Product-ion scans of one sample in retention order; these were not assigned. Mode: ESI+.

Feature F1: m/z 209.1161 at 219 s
strong (>30%): 209.112
medium (5-30%): 105.069 107.087 109.035 120.056 125.129 126.006 129.094 135.117 137.097 143.996 149.055 165.018 168.070 175.144 178.076 181.124 187.065

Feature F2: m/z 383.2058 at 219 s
strong (>30%): 123.042 167.075 183.095 188.089 201.094 206.101 207.036 207.062 237.116 251.155 262.215 297.128 300.282 325.166 381.220 383.203
medium (5-30%): 283.152 285.121

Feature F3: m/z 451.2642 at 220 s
strong (>30%): 449.221 449.249 451.264
medium (5-30%): 107.053 125.096 140.077 170.057 179.073 208.100 209.109 225.120 333.208 343.705 405.215 433.220 435.262 440.133 447.327

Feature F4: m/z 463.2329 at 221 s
strong (>30%): 107.048 173.057 175.090 283.173 307.167 349.181 461.199 463.238
medium (5-30%): 133.045 139.079 177.109 281.158 308.169 308.218 321.170 355.174 373.172 379.053

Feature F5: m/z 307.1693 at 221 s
strong (>30%): 131.046 139.026 149.092 167.106 173.098 181.062 183.068 222.069 227.048 227.174 252.203 262.221 289.181 290.148 291.114 291.160 305.165 305.238

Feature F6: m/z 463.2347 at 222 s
strong (>30%): 109.062 185.099 193.109 211.074 233.094 281.150 283.171 284.178 349.176 350.186 378.078 391.185 408.136 409.272 429.286 436.188 443.945 463.234

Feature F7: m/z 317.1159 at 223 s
strong (>30%): 95.086 107.052 135.119 149.028 170.049 170.067 185.037 195.167 203.046 208.933 209.149 233.164 267.100 286.100 290.133 299.207 301.166 307.104

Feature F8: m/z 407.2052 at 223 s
strong (>30%): 407.203
medium (5-30%): 119.047 137.060 169.088 179.110 223.074 225.113 238.866 251.127 251.183 253.127 275.036 293.136 363.183 369.199 389.180 405.110 405.197

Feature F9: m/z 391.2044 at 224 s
strong (>30%): 173.081 245.143 373.186 389.238 391.209
medium (5-30%): 129.054 131.048 137.104 153.088 166.091 174.085 195.103 213.916 227.122 237.067 246.147 251.127 374.185

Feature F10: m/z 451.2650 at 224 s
strong (>30%): 449.201 449.251 451.266
medium (5-30%): 93.069 125.103 153.091 193.122 207.113 228.140 245.141 249.152 312.126 317.667 335.147 337.213 393.180 433.252 435.272

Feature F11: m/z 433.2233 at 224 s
strong (>30%): 189.125 208.114 274.064 431.194 433.225
medium (5-30%): 102.058 169.090 181.060 183.061 183.109 234.095 235.099 248.970 278.144 303.110 333.670 396.242 417.220

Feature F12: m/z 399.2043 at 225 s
strong (>30%): 81.034 93.030 95.051 129.056 137.096 145.099 153.081 161.054 175.111 213.029 216.998 221.108 224.053 250.149 256.048 265.169 309.207 381.194

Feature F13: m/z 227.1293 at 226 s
strong (>30%): 227.127
medium (5-30%): 95.084 98.070 107.050 117.067 119.086 135.115 152.107 163.110 164.115 167.065 184.974 200.074 209.114 209.155 210.146 214.106 217.092

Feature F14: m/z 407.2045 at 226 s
strong (>30%): 137.060 251.123 405.226 407.205
medium (5-30%): 126.093 175.066 188.018 201.120 243.061 245.070 249.112 297.101 303.176 319.699 338.167 343.093 363.185 386.115

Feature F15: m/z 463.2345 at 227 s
strong (>30%): 103.037 120.083 227.840 283.170 289.070 295.162 307.168 341.701 349.172 351.191 407.216 432.240 447.196 447.266 454.125 457.039 461.169 461.237

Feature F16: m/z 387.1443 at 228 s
strong (>30%): 147.043 167.071 205.065 249.098 293.081 305.089 307.092 319.092 337.099 357.132 369.137 370.143 385.225
medium (5-30%): 173.086 193.081 229.152 283.038 345.079

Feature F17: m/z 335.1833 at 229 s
strong (>30%): 335.184
medium (5-30%): 125.094 144.117 149.130 157.091 167.075 167.111 172.069 189.095 190.999 217.083 229.167 259.159 277.139 287.107 290.144 317.209 333.173

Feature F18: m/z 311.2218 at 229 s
strong (>30%): 85.103 95.084 124.083 125.059 144.053 167.031 167.103 183.152 187.146 211.164 231.087 235.110 266.181 289.273 293.206 294.250 295.152 295.192

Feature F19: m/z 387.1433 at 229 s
strong (>30%): 102.058 110.098 125.096 151.077 157.106 163.073 167.072 187.130 208.074 209.120 253.088 272.044 306.107 310.116 313.770 357.123 369.132 370.106

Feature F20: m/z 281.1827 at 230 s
strong (>30%): 107.051 111.083 127.074 139.078 155.107 179.105 184.090 221.153 222.156 246.152 262.121 281.183
medium (5-30%): 109.097 110.099 133.070 154.102 196.133 233.073

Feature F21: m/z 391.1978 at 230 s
strong (>30%): 129.055 155.069 173.081 201.110 373.181 374.190 389.193
medium (5-30%): 111.042 168.072 169.106 171.104 213.108 245.138 310.086 328.087 339.181 372.134 389.130

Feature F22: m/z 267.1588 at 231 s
strong (>30%): 114.092 138.979 148.123 149.132 164.041 174.051 178.046 192.095 207.142 208.855 209.152 218.081 223.088 235.113 249.077 249.154 251.187 267.157

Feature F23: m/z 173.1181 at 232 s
strong (>30%): 95.086 155.107
medium (5-30%): 93.070 107.082 109.097 111.052 113.942 119.086 127.116 131.999 137.096 150.011 154.092 154.967 156.102 160.040
weak (<5%): 110.121

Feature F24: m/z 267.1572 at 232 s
strong (>30%): 175.142 202.106 249.146 267.155
medium (5-30%): 105.077 111.080 143.073 161.059 173.141 183.044 207.113 218.102 224.082 236.083 244.092 251.088 254.109 257.119

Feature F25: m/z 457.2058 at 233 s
strong (>30%): 457.205
medium (5-30%): 91.058 106.067 110.098 149.069 157.081 247.093 268.227 298.725 347.015 395.251 399.239 407.252 415.158 423.320 437.261 455.169 455.240

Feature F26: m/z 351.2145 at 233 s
strong (>30%): 351.209
medium (5-30%): 110.104 123.041 123.079 125.058 143.109 161.097 177.054 204.105 235.085 257.148 277.140 307.195 311.181 333.218 335.187 349.166 349.198

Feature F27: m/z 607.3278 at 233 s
strong (>30%): 140.096 171.115 419.221 607.329
medium (5-30%): 121.071 144.079 167.067 179.065 181.054 214.065 222.076 236.139 263.070 293.169 365.198 395.166 509.248 564.700

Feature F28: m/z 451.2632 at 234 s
strong (>30%): 449.247 451.268
medium (5-30%): 123.116 139.071 142.058 185.107 245.132 249.142 254.096 256.121 262.131 265.143 335.179 345.112 427.153 431.209 435.241 444.167

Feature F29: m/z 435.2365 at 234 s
strong (>30%): 435.237
medium (5-30%): 147.119 182.073 188.928 201.108 207.096 213.119 233.102 245.138 273.204 279.172 339.156 355.182 369.126 379.224 385.118 416.201 433.238

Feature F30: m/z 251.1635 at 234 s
strong (>30%): 251.162
medium (5-30%): 92.082 105.067 107.099 133.102 138.047 151.115 159.110 192.093 194.936 202.157 205.116 211.082 221.119 229.099 230.114 233.114 238.107

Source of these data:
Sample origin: Homo sapiens
Acquired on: maXis
Sample: material: phone surface swab; time: 4 months after first collection (Time2); method: maXis Impact, ESI positive; extract: ethanol-water (1:1)
Study: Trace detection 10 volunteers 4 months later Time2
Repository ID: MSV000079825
